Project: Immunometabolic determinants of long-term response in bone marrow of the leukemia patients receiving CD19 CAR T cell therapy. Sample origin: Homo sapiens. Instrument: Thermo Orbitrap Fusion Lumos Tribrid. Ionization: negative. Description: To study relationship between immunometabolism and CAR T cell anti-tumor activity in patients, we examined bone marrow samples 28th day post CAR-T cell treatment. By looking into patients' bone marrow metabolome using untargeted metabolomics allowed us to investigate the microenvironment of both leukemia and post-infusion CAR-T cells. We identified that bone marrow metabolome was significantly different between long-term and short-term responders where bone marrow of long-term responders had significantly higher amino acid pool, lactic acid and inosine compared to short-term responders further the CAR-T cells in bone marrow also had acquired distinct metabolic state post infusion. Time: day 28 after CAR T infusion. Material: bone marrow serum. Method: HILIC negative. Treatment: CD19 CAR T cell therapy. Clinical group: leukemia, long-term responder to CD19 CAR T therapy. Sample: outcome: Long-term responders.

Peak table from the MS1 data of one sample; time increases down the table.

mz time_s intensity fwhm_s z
288.0128 132 1.9e5 231 -
147.9465 132 1.1e5 32 -
295.2279 132 7.3e4 15 -
283.1089 132 6.5e4 4 -
289.9924 132 4.3e5 225 -
203.9731 132 6.8e4 14 -
142.0203 133 9.3e4 31 -
283.9994 134 1.8e5 14 -
112.9916 134 6.6e4 7 -
197.0432 134 2.2e5 13 -
116.0099 134 2.0e5 93 -
361.1401 134 1.8e5 16 -
136.8917 135 5.2e5 22 -
135.8947 135 1.8e5 22 -
263.1500 135 1.4e5 15 -
309.8974 135 1.1e5 6 -
132.9002 135 9.0e4 24 -
156.9909 135 8.4e4 42 -
241.0834 135 8.3e4 6 -
307.8995 135 1.0e5 7 -
290.9971 135 7.0e4 18 -
471.7286 136 2.6e5 20 -
375.1795 136 1.2e5 24 -
94.9950 136 1.1e5 26 -
212.9109 136 1.8e5 13 -
301.2020 136 6.8e4 6 -
156.9446 137 6.4e5 78 -
194.9059 137 6.4e5 2 -
145.0870 137 3.2e5 18 -
227.9731 137 3.0e5 47 -
295.1819 137 1.2e5 21 -
130.0662 137 1.0e5 6 -
360.1367 138 9.8e5 18 -
155.0018 138 8.9e5 67 -
578.3473 138 7.0e5 29 1
119.9760 138 5.4e5 47 -
401.0881 138 5.1e5 8 1
298.1197 138 1.5e5 27 -
355.1586 138 1.4e5 8 -
215.0020 138 1.4e5 21 -
285.9789 138 1.4e5 10 -
187.0513 138 1.2e5 48 -
314.9281 138 9.7e4 9 -
135.9709 138 8.3e4 32 -
465.2861 138 7.7e4 11 -
299.0749 138 7.5e4 50 -
94.9807 138 7.2e5 28 -
111.0451 138 6.6e5 7 -
165.0557 138 5.4e5 17 -
283.0799 138 5.3e5 60 -
179.0381 138 4.0e5 8 -
143.0713 138 3.8e5 16 -
381.2073 138 2.6e5 10 1
352.2131 138 2.3e5 42 -
190.0510 138 2.2e5 34 -
365.2676 138 2.1e5 17 -
315.1462 138 2.1e5 34 -
171.0663 138 2.0e5 14 -
72.9931 138 1.6e5 26 -
240.0750 138 1.6e5 18 -
299.2592 138 1.5e5 16 -
461.3125 138 1.5e5 12 -
214.9653 138 1.4e5 15 -
136.9912 138 1.2e5 22 -
383.1898 138 1.2e5 10 -
351.2183 138 1.2e5 11 -
331.1915 138 9.9e4 17 -
249.1861 138 9.9e4 14 -
257.2394 138 9.6e4 34 -
211.1339 138 9.5e4 18 -
217.1082 138 9.1e4 11 -
212.0023 138 9.0e4 19 -
245.1031 138 8.5e4 15 -
257.9473 138 8.1e4 52 -
170.0822 138 8.1e4 7 -
270.2075 138 7.5e4 12 -
365.2335 138 6.7e4 10 -
351.1450 138 6.7e4 7 -
326.1878 139 9.7e5 26 -
301.1058 139 8.7e5 25 1
99.9258 139 8.1e5 67 -
114.9341 139 7.5e5 51 -
253.1446 139 6.3e5 20 1
340.2033 139 5.4e5 24 -
118.9268 139 4.9e5 50 -
220.1469 139 4.9e5 15 -
99.0087 139 4.1e5 17 -
263.9399 139 3.9e5 16 -
224.0720 139 3.7e5 13 -
277.1830 139 3.0e5 20 -
114.9492 139 2.5e5 67 -
201.1132 139 2.4e5 18 -
222.1582 139 2.4e5 15 -
215.0924 139 2.4e5 11 -
305.2156 139 2.3e5 19 -
86.0247 139 2.2e5 14 -
445.1144 139 2.2e5 6 -
173.0091 139 1.6e5 15 -
243.9920 139 1.6e5 13 -
187.0976 139 1.6e5 16 -
